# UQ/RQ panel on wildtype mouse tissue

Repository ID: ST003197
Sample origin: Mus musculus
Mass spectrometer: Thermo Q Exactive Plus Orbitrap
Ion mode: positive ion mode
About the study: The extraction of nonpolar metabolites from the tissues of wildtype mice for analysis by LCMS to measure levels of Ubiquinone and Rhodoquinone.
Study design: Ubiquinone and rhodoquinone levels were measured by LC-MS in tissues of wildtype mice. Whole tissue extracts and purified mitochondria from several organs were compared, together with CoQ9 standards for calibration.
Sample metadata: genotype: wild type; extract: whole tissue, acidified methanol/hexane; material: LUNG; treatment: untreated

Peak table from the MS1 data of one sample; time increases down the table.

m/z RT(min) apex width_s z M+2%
798.679 6.91 2.5e4 14 - -
859.706 6.91 2.4e4 6 - -
705.494 6.91 2.4e4 4 - -
965.707 6.92 3.3e4 23 - -
905.606 6.93 3.6e4 7 - -
901.648 6.93 2.4e4 6 - -
957.802 6.95 4.2e4 9 1 -
675.501 6.96 3.0e4 12 - -
926.694 6.96 2.9e4 7 - -
737.555 6.96 2.5e4 6 - -
817.615 6.97 4.1e4 17 - -
862.625 6.97 2.5e4 6 - -
834.578 6.97 2.4e4 15 - -
853.747 6.98 5.7e4 3 - -
827.582 6.98 2.4e4 9 1 -
755.552 6.98 2.4e4 4 - -
879.745 7.01 6.7e4 6 - -
899.711 7.01 4.9e4 12 - -
945.730 7.01 4.8e4 43 1 -
931.678 7.01 4.8e4 4 - -
649.435 7.01 4.8e4 10 1 -
902.681 7.01 3.6e4 17 - -
963.718 7.01 3.3e4 7 1 -
815.639 7.01 3.1e4 33 - -
906.616 7.01 3.1e4 6 - -
901.658 7.01 3.0e4 6 - -
812.628 7.01 2.9e4 25 - -
809.540 7.01 2.6e4 7 - -
831.637 7.01 2.3e4 7 - -
647.463 7.02 5.5e4 18 - -
942.722 7.02 3.5e4 20 - -
800.575 7.02 3.1e4 32 - -
959.706 7.02 3.1e4 20 - -
977.704 7.02 2.8e4 14 - -
968.670 7.02 2.6e4 6 - -
665.461 7.03 6.7e4 110 1 -
931.768 7.03 5.4e4 12 - -
928.706 7.03 5.1e4 25 - -
616.625 7.03 4.0e4 10 - -
839.660 7.03 3.7e4 6 - -
856.649 7.03 3.7e4 25 - -
788.602 7.03 3.1e4 21 1 -
954.722 7.03 3.1e4 9 - -
761.593 7.03 3.0e4 42 - -
926.821 7.03 2.7e4 12 - -
796.643 7.03 2.7e4 12 - -
605.620 7.03 2.5e4 9 - -
962.725 7.03 2.3e4 14 - -
621.443 7.04 6.7e4 66 - -
932.798 7.04 4.6e4 6 - -
890.645 7.04 3.2e4 16 - -
675.485 7.04 3.1e4 5 - -
786.599 7.04 2.9e4 20 - -
777.571 7.04 2.6e4 15 - -
967.673 7.06 4.7e4 9 - -
758.583 7.06 3.5e4 12 - -
926.666 7.06 3.4e4 4 - -
950.660 7.06 3.3e4 10 - -
961.728 7.06 3.2e4 14 - -
635.419 7.06 3.0e4 7 - -
757.594 7.06 3.0e4 10 - -
862.608 7.06 2.7e4 9 - -
743.434 7.06 2.6e4 2 - -
900.801 7.07 2.7e4 9 - -
888.788 7.08 4.4e4 7 - -
811.587 7.08 3.4e4 12 - -
955.727 7.08 3.1e4 25 - -
666.463 7.11 2.6e4 7 - -
949.660 7.12 4.8e4 5 - -
862.779 7.12 3.2e4 7 1 -
796.665 7.12 2.7e4 7 - -
753.489 7.12 2.6e4 16 - -
674.491 7.12 2.4e4 14 - -
639.352 7.13 4.8e4 11 - -
839.659 7.13 4.4e4 35 - -
952.691 7.13 4.2e4 14 - -
675.500 7.14 3.3e4 9 - -
906.623 7.14 3.1e4 3 - -
969.698 7.14 3.0e4 4 - -
957.709 7.14 3.0e4 7 - -
621.433 7.18 5.6e4 5 - -
902.662 7.18 3.3e4 2 - -
890.649 7.18 3.3e4 7 - -
719.476 7.18 2.5e4 20 - -
765.513 7.18 2.3e4 18 - -
647.465 7.20 6.0e4 6 - -
818.476 7.20 4.9e4 49 - -
635.414 7.20 4.1e4 39 - -
797.547 7.20 2.8e4 18 - -
846.622 7.20 2.7e4 4 - -
810.582 7.20 2.7e4 12 - -
859.676 7.21 3.7e4 35 - -
616.593 7.21 3.7e4 18 - -
843.691 7.21 3.2e4 25 - -
930.689 7.21 3.0e4 4 - -
833.563 7.21 3.0e4 5 - -
749.529 7.21 2.6e4 20 - -
649.434 7.22 3.8e4 5 - -
783.573 7.22 2.5e4 10 - -
855.643 7.23 5.7e4 17 - -
